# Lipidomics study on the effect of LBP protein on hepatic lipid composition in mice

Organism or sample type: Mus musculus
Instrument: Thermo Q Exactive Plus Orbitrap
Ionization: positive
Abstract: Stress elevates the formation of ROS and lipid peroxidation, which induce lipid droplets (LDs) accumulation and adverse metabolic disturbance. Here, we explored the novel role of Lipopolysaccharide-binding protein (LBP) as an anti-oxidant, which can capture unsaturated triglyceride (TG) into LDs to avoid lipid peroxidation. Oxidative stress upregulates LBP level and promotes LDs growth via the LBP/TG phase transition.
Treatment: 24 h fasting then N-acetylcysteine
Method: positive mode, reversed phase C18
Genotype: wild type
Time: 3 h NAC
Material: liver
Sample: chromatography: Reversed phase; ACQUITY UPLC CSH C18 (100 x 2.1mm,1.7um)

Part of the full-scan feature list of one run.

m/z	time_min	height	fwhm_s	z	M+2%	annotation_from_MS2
823.6644	12.49	3.8e7	7	1	15
814.6756	12.56	1.3e7	7	1	16
832.2391	12.61	2.3e7	5	1	70
634.6127	12.72	1.2e7	7	1	12	Cer 41:2;O2, C41H79NO3 [M+H]+
624.6282	12.77	4.0e7	7	1	9
631.4925	12.86	1.3e7	7	1	9
798.6800	12.86	9.8e6	7	1	15	HexCer 41:1;O2, C47H91NO8 [M+H]+
647.4580	12.91	6.2e8	5	1	11
634.6131	12.93	1.7e7	7	1	10	C41H79NO3 [M+H]+
974.7489	12.95	1.0e7	6	1	21	Hex2Cer 42:1;O2, C54H103NO13 [M+H]+
619.5264	12.97	6.1e7	6	1	9
1216.0636	12.97	1.4e7	5	1	37
579.5334	12.97	1.3e7	6	1	9
614.5713	12.99	2.7e7	7	1	8	DG 34:0, C37H72O5 [M+NH4]+
844.6769	13.02	1.8e7	9	1	16	C48H94NO8P [M+H]+
815.6985	13.04	5.4e8	8	1	15	C47H96N2O6P+
744.5912	13.04	6.6e7	7	1	15
837.6796	13.04	4.2e7	6	1	14
727.5651	13.04	2.4e7	7	1	18
772.6229	13.04	1.6e7	7	1	15
749.5466	13.04	1.2e7	7	1	19
640.5870	13.06	2.0e7	9	1	11	DG 36:1, C39H74O5 [M+NH4]+
666.6027	13.06	2.0e7	6	1	12	DG 38:2, C41H76O5 [M+NH4]+
645.5423	13.08	1.6e7	9	1	11
828.6899	13.10	1.3e8	5	1	16
810.6805	13.10	4.2e7	5	1	16
850.6720	13.10	3.8e7	7	1	15
670.6096	13.24	4.0e7	7	1	11
648.6281	13.26	3.2e8	5	1	11
630.6174	13.26	1.2e8	5	1	11
749.7477	13.26	2.5e7	7	1	14
1318.2296	13.26	2.0e7	7	1	41
735.7325	13.26	1.6e7	7	1	16
1296.2479	13.26	1.3e7	5	1	44
622.6126	13.32	1.4e8	5	1	10	Cer 40:1;O2, C40H79NO3 [M+H]+
604.6018	13.32	5.9e7	5	1	10
644.5949	13.32	1.8e7	7	1	10
723.7328	13.32	1.0e7	7	1	11
812.6956	13.34	5.0e7	7	1	15	HexCer 42:1;O2, C48H93NO8 [M+H]+
834.6774	13.37	1.8e7	7	1	17
906.2575	13.39	1.1e7	7	1	79
829.7140	13.55	1.3e7	7	1	29
269.2257	13.57	1.8e8	7	1	2
636.6283	13.82	6.3e7	7	1	11	Cer 41:1;O2, C41H81NO3 [M+H]+
618.6176	13.82	2.4e7	7	1	10
658.6100	13.82	1.9e7	7	1	11
647.5577	13.98	4.2e7	7	1	10
872.7088	13.98	2.3e7	7	1	16	PC 42:1, C50H98NO8P [M+H]+
642.6026	14.00	2.0e7	7	1	9	DG 36:0, C39H76O5 [M+NH4]+
650.6439	14.33	1.3e8	6	1	11	Cer 42:1;O2, C42H83NO3 [M+H]+
632.6332	14.33	4.8e7	6	1	12
812.6532	14.33	2.4e7	6	1	18
672.6255	14.33	2.2e7	8	1	12
751.7637	14.33	1.2e7	7	1	15
812.6534	14.54	2.0e9	6	1	18
795.6274	14.54	5.4e8	6	1	17
840.6842	14.54	1.4e8	10	1	19
817.6076	14.54	1.1e8	9	1	18
839.6640	14.54	2.3e7	11	-	-
203.1603	14.54	2.2e7	6	2	-
855.6820	14.54	1.8e7	6	1	21
833.5824	14.54	1.7e7	10	1	19
203.4109	14.54	1.3e7	6	-	-
645.4872	14.54	1.2e7	6	1	-
203.1664	14.54	1.1e7	6	2	-
713.5494	14.54	1.1e7	6	1	18
467.3147	14.54	1.0e7	6	1	-	C30H43O4+
603.4400	14.54	9.9e6	6	1	14
535.3773	14.55	1.3e7	6	1	-	C35H51O4+
269.2257	14.66	2.0e7	7	1	-
1515.0020	14.77	8.3e7	11	1	47
1497.9768	14.77	1.8e7	11	1	47
647.5026	14.77	1.8e7	12	1	-
664.6595	14.79	1.1e7	7	1	11	Cer 43:1;O2, C43H85NO3 [M+H]+
966.7530	14.88	9.8e6	7	1	-	TG 60:13, C63H96O6 [M+NH4]+
1491.0032	14.97	1.4e7	9	1	-
916.7371	15.00	1.5e7	8	1	28
1440.9880	15.02	2.4e7	8	1	41
1471.9532	15.06	1.6e7	16	1	50
1467.0014	15.09	2.3e8	13	1	44
599.5021	15.09	1.2e8	14	1	-
1449.9764	15.09	5.8e7	13	1	43
992.7683	15.13	4.1e7	5	1	24	C65H98O6 [M+NH4]+
893.7398	15.13	1.7e7	6	-	-
942.7519	15.15	4.0e7	10	1	-	TG 58:11, C61H96O6 [M+NH4]+
764.6744	15.15	1.9e7	6	1	15
866.7210	15.18	1.8e7	8	1	-	TG 52:7, C55H92O6 [M+NH4]+
790.6900	15.18	1.7e7	11	1	-	TG 46:3, C49H88O6 [M+NH4]+
533.5253	15.18	1.4e7	5	1	6
970.7829	15.18	1.0e7	6	1	29	C63H104NO6+
1493.0170	15.21	3.7e7	13	1	61
1517.0167	15.21	2.7e7	14	1	47
816.7054	15.26	5.1e7	7	1	21
844.7331	15.26	1.4e7	17	1	24	TG 50:4, C53H94O6 [M+NH4]+
918.7520	15.34	1.2e8	7	1	-
968.7681	15.37	8.4e7	5	1	27
996.7973	15.37	2.1e7	5	1	21	C65H106NO6+
994.7843	15.37	2.0e7	5	1	-
842.7212	15.41	4.1e7	12	1	-	TG 50:5, C53H92O6 [M+NH4]+
942.7524	15.43	1.8e7	6	1	-	TG 58:11, C61H96O6 [M+NH4]+
868.7368	15.45	1.6e8	6	1	22
892.7370	15.45	3.4e7	9	1	-
601.5182	15.47	2.7e7	14	1	-
1451.9912	15.47	2.5e7	12	1	46
1443.0031	15.47	1.2e7	15	1	-
894.7520	15.49	2.9e8	10	1	22
1469.0171	15.49	1.1e8	12	1	40
978.8466	15.52	9.9e6	9	1	27	C63H112NO6+
944.7677	15.54	5.0e8	6	1	25	TG 58:10, C61H98O6 [M+NH4]+
1028.8626	15.54	1.6e7	6	1	23
1014.8474	15.54	1.3e7	6	1	27
972.7987	15.56	6.3e7	6	1	25	C63H106NO6+
1495.0328	15.58	2.2e7	16	1	51
880.7155	15.62	3.0e8	5	1	22
968.7682	15.62	6.5e7	5	1	-	TG 60:12, C63H98O6 [M+NH4]+
863.6895	15.62	6.1e7	5	1	24
908.7466	15.62	4.9e7	5	1	24
994.7843	15.62	2.8e7	5	1	-	TG 62:13, C65H100O6 [M+NH4]+
766.6905	15.66	1.8e7	6	1	19	TG 44:1, C47H88O6 [M+NH4]+
876.7988	15.72	1.1e7	16	1	-	TG 52:2, C55H102O6 [M+NH4]+
920.7678	15.74	5.6e8	6	1	23	TG 56:8, C59H98O6 [M+NH4]+
946.7828	15.74	1.7e8	5	1	-
792.7057	15.74	8.4e7	6	1	17
1004.8621	15.74	1.7e7	6	1	28
974.8140	15.74	1.4e7	6	1	-
990.8473	15.74	1.2e7	6	1	27
925.7230	15.74	1.1e7	6	1	28
818.7212	15.76	1.1e8	7	1	25
996.7997	15.76	1.9e7	7	1	41	C65H106NO6+
970.7837	15.80	6.0e7	6	1	-	TG 60:11, C63H100O6 [M+NH4]+
1472.0370	15.80	2.6e7	10	1	15
844.7367	15.82	3.6e8	7	1	20	TG 50:4, C53H94O6 [M+NH4]+
944.7676	15.82	7.4e7	6	1	-	TG 58:10, C61H98O6 [M+NH4]+
928.8298	15.82	1.7e7	7	1	23
914.8152	15.82	1.3e7	7	1	21
940.8309	15.84	1.6e7	6	1	-
870.7523	15.86	5.9e8	10	1	22	TG 52:5, C55H96O6 [M+NH4]+
954.8453	15.86	2.2e7	14	1	24
875.7077	15.86	1.0e7	6	1	17
868.7371	15.88	2.2e7	4	1	-	TG 52:6, C55H94O6 [M+NH4]+
896.7678	15.90	2.3e9	5	1	21	TG 54:6, C57H98O6 [M+NH4]+
924.7981	15.90	1.3e8	5	1	20
980.8620	15.90	5.7e7	5	1	25
966.8463	15.90	4.6e7	5	1	25
901.7225	15.90	3.0e7	5	1	22
224.1886	15.90	2.5e7	5	2	-
224.4393	15.90	1.6e7	5	-	-
952.8298	15.90	1.6e7	6	1	-
224.1956	15.90	1.4e7	4	2	-
1277.3515	15.92	1.3e7	4	1	72
920.7676	15.95	8.0e8	6	1	-
1004.8625	15.95	2.3e7	6	1	-
990.8472	15.95	1.8e7	6	1	-
925.7232	15.95	1.2e7	6	1	-
230.1887	15.95	1.0e7	6	2	-
946.7829	15.97	4.7e8	6	1	-
974.8133	15.97	3.5e7	6	1	-
1030.8784	15.97	1.4e7	4	1	-
972.7990	16.01	2.6e7	10	1	-	TG 60:10, C63H102O6 [M+NH4]+
832.7367	16.01	1.6e7	6	1	16	TG 49:3, C52H94O6 [M+NH4]+
858.7524	16.05	8.4e7	5	1	19	TG 51:4, C54H96O6 [M+NH4]+
884.7680	16.07	6.7e7	5	1	27
976.8287	16.09	2.3e7	7	1	-
948.7979	16.11	2.3e8	7	1	-
922.7832	16.13	8.6e8	5	1	27
896.7679	16.13	6.9e8	5	1	-
768.7059	16.13	2.4e7	6	1	13
1006.8781	16.13	2.3e7	5	1	28
992.8628	16.13	1.8e7	5	1	24
927.7379	16.13	1.7e7	6	1	23
966.8465	16.13	1.6e7	5	-	-
230.6924	16.13	1.0e7	5	2	-
794.7213	16.15	8.7e7	5	1	17
878.8137	16.15	1.2e7	14	1	18	TG 52:1, C55H104O6 [M+NH4]+
820.7369	16.19	6.3e8	4	1	17	TG 48:2, C51H94O6 [M+NH4]+
851.7077	16.19	2.0e7	4	1	-	C53H96O6 [M+Na]+
904.8293	16.19	1.9e7	4	1	23
890.8157	16.19	1.3e7	4	1	-
846.7524	16.21	1.1e9	4	1	21	TG 50:3, C53H96O6 [M+NH4]+
930.8455	16.21	2.9e7	4	1	19
916.8309	16.21	1.9e7	6	1	-
211.6851	16.21	1.5e7	4	-	-
956.8614	16.24	3.8e7	12	1	-
942.8465	16.24	2.6e7	13	1	-
877.7233	16.24	2.3e7	12	1	21
218.1957	16.24	1.7e7	6	2	-
1727.5020	16.24	1.4e7	5	1	78
855.7405	16.24	1.2e7	6	1	20
218.4465	16.24	1.0e7	6	-	-
872.7681	16.26	2.9e9	6	1	20
898.7831	16.26	2.4e9	5	1	24	TG 54:5, C57H100O6 [M+NH4]+
218.1890	16.26	3.6e7	5	2	-
224.6926	16.26	3.2e7	5	2	-
599.5024	16.26	2.9e7	5	1	-
575.5018	16.26	2.7e7	6	1	-
218.4397	16.26	2.2e7	5	-	-
224.9433	16.26	2.0e7	5	-	-
224.6996	16.26	1.2e7	7	2	-
899.6810	16.26	1.2e7	4	-	-
1753.5179	16.26	1.1e7	5	1	76
602.5210	16.26	1.1e7	6	-	-
873.8508	16.26	1.1e7	4	-	-
982.8780	16.30	2.6e7	11	1	-
903.7383	16.30	2.3e7	11	1	20	C57H100O6 [M+Na]+
968.8618	16.30	2.1e7	11	1	-
922.7832	16.31	4.7e8	5	1	-
896.7684	16.31	1.9e8	4	1	-	TG 54:6, C57H98O6 [M+NH4]+
1006.8771	16.31	1.1e7	4	1	-
948.7991	16.33	1.6e8	8	1	-
910.7828	16.33	1.0e7	8	-	-	TG 55:6, C58H100O6 [M+NH4]+
927.8147	16.35	5.1e7	18	-	-
974.8149	16.35	2.5e7	7	1	-	TG 60:9, C63H104O6 [M+NH4]+
834.7529	16.39	8.8e7	5	1	19	TG 49:2, C52H96O6 [M+NH4]+
860.7685	16.41	1.6e8	5	1	21	TG 51:3, C54H98O6 [M+NH4]+
950.8139	16.43	2.4e8	9	1	30	TG 58:7, C61H104O6 [M+NH4]+
978.8428	16.43	2.0e7	8	1	-	C63H112NO6+
886.7838	16.45	1.4e8	7	1	23	TG 53:4, C56H100O6 [M+NH4]+
912.7991	16.45	5.1e7	5	1	-	TG 55:5, C58H102O6 [M+NH4]+
1008.8937	16.45	1.7e7	7	1	27
924.7986	16.47	5.4e8	8	1	28	TG 56:6, C59H102O6 [M+NH4]+
994.8782	16.47	1.3e7	8	1	38
929.7542	16.47	1.3e7	9	1	23	C59H102NaO6+
976.8302	16.49	3.1e7	10	1	-	TG 60:8, C63H106O6 [M+NH4]+
906.7887	16.50	1.0e7	4	-	-
936.7987	16.50	1.0e7	7	1	-	TG 57:7, C60H102O6 [M+NH4]+
822.7527	16.52	6.1e8	4	1	19	TG 48:1, C51H96O6 [M+NH4]+
796.7371	16.52	1.6e8	4	1	15	TG 46:0, C49H94O6 [M+NH4]+
906.8445	16.52	1.8e7	4	1	20
918.8464	16.52	1.6e7	5	1	29
853.7241	16.52	1.4e7	5	1	-	C53H98O6 [M+Na]+
892.8308	16.52	1.3e7	4	-	-
523.4710	16.52	9.9e6	4	-	-	C33H63O4+
549.4864	16.54	1.8e7	5	-	-	C35H65O4+
933.8637	16.54	1.6e7	5	-	-
848.7683	16.56	1.2e9	8	1	19	TG 50:2, C53H98O6 [M+NH4]+
959.8801	16.56	1.9e7	16	-	-
879.7400	16.56	1.4e7	17	1	-
212.1887	16.56	1.3e7	8	2	-
874.7839	16.57	3.1e9	6	1	20
575.5019	16.57	4.6e7	7	1	-	C37H67O4+
601.5182	16.57	3.9e7	6	1	-	C39H69O4+
218.6925	16.57	3.2e7	6	2	-
1731.5342	16.57	2.6e7	6	1	72
218.6993	16.57	2.4e7	6	2	-
577.5181	16.57	2.2e7	8	1	12	C37H69O4+
1705.5188	16.57	2.0e7	5	1	79
218.9432	16.57	2.0e7	6	-	-
218.9500	16.57	1.4e7	6	-	-
1757.5513	16.57	1.2e7	7	1	85
551.5023	16.57	1.2e7	7	1	-
900.7989	16.59	1.7e9	9	1	22
225.1961	16.59	1.9e7	9	2	-
225.4469	16.59	1.3e7	9	-	-
225.2033	16.59	1.2e7	7	2	-
603.5335	16.61	1.1e7	11	1	-	C39H71O4+
926.8141	16.63	2.4e8	15	1	-	TG 56:5, C59H104O6 [M+NH4]+
984.8941	16.65	2.5e7	8	1	-
905.7540	16.65	1.9e7	11	1	-
970.8785	16.65	1.8e7	8	1	-
950.8147	16.66	1.1e8	5	1	-
924.7990	16.66	9.3e7	5	1	-	TG 56:6, C59H102O6 [M+NH4]+
958.8774	16.66	2.8e7	16	-	-
944.8615	16.66	1.9e7	17	1	-
976.8303	16.66	1.7e7	6	1	-	TG 60:8, C63H106O6 [M+NH4]+
810.7528	16.70	1.7e7	6	1	-
836.7684	16.72	7.5e7	6	1	20	TG 49:1, C52H98O6 [M+NH4]+
862.7839	16.74	1.8e8	7	1	19	TG 51:2, C54H100O6 [M+NH4]+
369.3505	16.74	1.8e7	4	1	-	C27H45+
888.7991	16.76	2.5e8	6	1	24	TG 53:3, C56H102O6 [M+NH4]+
914.8145	16.76	8.6e7	8	1	36	TG 55:4, C58H104O6 [M+NH4]+
978.8462	16.76	2.6e7	9	1	-	TG 60:7, C63H108O6 [M+NH4]+
952.8296	16.77	1.3e8	10	1	30
940.8295	16.77	9.8e6	5	1	-	TG 57:5, C60H106O6 [M+NH4]+
908.8048	16.79	2.3e7	4	1	-	C59H106NO5+
882.7914	16.79	1.2e7	3	1	-
934.8763	16.84	1.9e7	6	1	-
920.8615	16.84	1.3e7	16	1	21
876.7993	16.86	2.2e9	8	1	21	TG 52:2, C55H102O6 [M+NH4]+
850.7838	16.86	1.4e9	4	1	19
824.7682	16.86	2.8e8	4	1	18
577.5174	16.86	8.4e7	4	1	18
603.5339	16.86	4.0e7	8	1	20	C39H72O5 [M+H-H2O]+
551.5021	16.86	3.4e7	4	1	-
1709.5500	16.86	3.2e7	4	1	74
1735.5663	16.86	2.7e7	6	1	79
219.1963	16.86	2.3e7	8	2	-
1683.5351	16.86	2.1e7	4	1	56
219.2031	16.86	1.4e7	9	2	-
212.6925	16.86	1.4e7	4	-	-
219.4469	16.86	1.3e7	8	-	-
1761.5798	16.86	1.3e7	8	1	75
928.8298	16.88	2.6e8	8	1	-	TG 56:4, C59H106O6 [M+NH4]+
902.8143	16.90	1.6e9	8	1	24	TG 54:3, C57H104O6 [M+NH4]+
225.6999	16.90	1.8e7	8	2	-
575.5021	16.90	1.3e7	5	1	-
225.9506	16.90	1.1e7	6	-	-
225.7071	16.90	1.0e7	8	2	-
601.5185	16.90	1.0e7	5	1	-	C39H70O5 [M+H-H2O]+
986.9088	16.91	2.1e7	12	1	-
972.8927	16.91	1.7e7	8	1	-
907.7717	16.91	1.3e7	9	1	20	C57H104O6 [M+Na]+
960.8929	16.93	3.3e7	17	1	-
946.8767	16.93	2.6e7	15	1	-
881.7541	16.93	1.5e7	18	1	-	C55H102O6 [M+Na]+
980.8614	16.99	1.6e7	9	1	38	TG 60:6, C63H110O6 [M+NH4]+
890.8145	17.01	1.6e8	7	1	24	TG 53:2, C56H104O6 [M+NH4]+
864.7997	17.01	1.4e8	4	1	20	TG 51:1, C54H102O6 [M+NH4]+
954.8455	17.01	5.1e7	10	1	-	TG 58:5, C61H108O6 [M+NH4]+
838.7842	17.01	3.0e7	6	1	17	TG 49:0, C52H100O6 [M+NH4]+
916.8300	17.02	9.1e7	7	1	31	TG 55:3, C58H106O6 [M+NH4]+
860.8049	17.02	2.3e7	4	1	17	C55H106NO5+
942.8459	17.02	1.4e7	8	1	-	TG 57:4, C60H108O6 [M+NH4]+
834.7890	17.02	1.2e7	6	1	22
369.3507	17.08	6.9e7	5	-	-
930.8458	17.12	2.9e8	7	1	-
988.9249	17.12	2.4e7	9	1	-
974.9099	17.12	1.7e7	9	1	-
909.7848	17.12	1.3e7	9	-	-
883.7696	17.12	1.2e7	18	1	-	C55H104O6 [M+Na]+
878.8154	17.14	1.5e9	5	1	21	TG 52:1, C55H104O6 [M+NH4]+
904.8305	17.14	9.6e8	5	1	26	TG 54:2, C57H106O6 [M+NH4]+
956.8621	17.14	3.9e7	8	1	-	TG 58:4, C61H110O6 [M+NH4]+
962.9085	17.14	3.1e7	11	1	-
605.5498	17.14	2.7e7	5	1	11	C39H73O4+
579.5336	17.14	2.4e7	5	1	11
948.8929	17.14	2.4e7	10	1	22
577.5178	17.14	1.8e7	7	1	-	C37H69O4+
1739.5972	17.14	1.8e7	5	1	78
219.7005	17.14	1.6e7	5	2	-
1765.6138	17.14	1.4e7	5	1	76
219.7073	17.14	1.0e7	5	-	-
226.2041	17.14	1.0e7	5	2	-
852.7997	17.15	3.1e8	5	1	19
982.8776	17.17	1.0e7	9	1	-	TG 60:5, C63H112O6 [M+NH4]+
834.7897	17.19	1.1e7	8	1	-
892.8304	17.27	6.5e7	6	1	21	TG 53:1, C56H106O6 [M+NH4]+
918.8461	17.27	5.2e7	7	1	31	TG 55:2, C58H108O6 [M+NH4]+
862.8214	17.27	2.7e7	7	1	22	C55H104O5 [M+NH4]+
836.8051	17.27	2.6e7	5	1	17	C53H102O5 [M+NH4]+
944.8621	17.27	2.0e7	7	1	-	TG 57:3, C60H110O6 [M+NH4]+
866.8155	17.27	1.9e7	5	1	19
932.8611	17.38	2.0e8	5	1	35	TG 56:2, C59H110O6 [M+NH4]+
958.8772	17.38	6.4e7	6	1	-	TG 58:3, C61H112O6 [M+NH4]+
984.8933	17.38	3.2e7	5	1	-	TG 60:4, C63H114O6 [M+NH4]+
976.9253	17.38	1.3e7	6	1	25
906.8457	17.40	4.6e8	5	1	23	TG 54:1, C57H108O6 [M+NH4]+
880.8288	17.40	2.7e8	5	1	19	TG 52:0, C55H106O6 [M+NH4]+
990.9404	17.40	1.9e7	5	1	27
964.9219	17.40	1.2e7	5	1	20
946.8771	17.48	1.4e7	8	1	-	C60H116NO6+
920.8616	17.50	1.9e7	7	1	24	C58H114NO6+
864.8369	17.52	1.5e7	5	1	23	C55H106O5 [M+NH4]+
960.8932	17.59	3.8e7	7	1	-	C61H118NO6+
986.9094	17.59	1.9e7	7	1	39	C63H120NO6+
908.8603	17.61	6.8e7	5	1	19	TG 54:0, C57H110O6 [M+NH4]+
934.8770	17.61	4.1e7	7	1	33
988.9250	17.79	1.0e7	7	1	33	TG 60:2, C63H118O6 [M+NH4]+
1195.1226	17.90	1.4e7	6	1	51
1263.1845	18.10	4.9e7	5	1	47
1331.2466	18.26	4.9e7	5	1	54
872.7693	18.39	1.7e7	81	-	-
898.7828	18.39	1.3e7	86	-	-
1525.4130	19.11	1.7e7	5	1	73
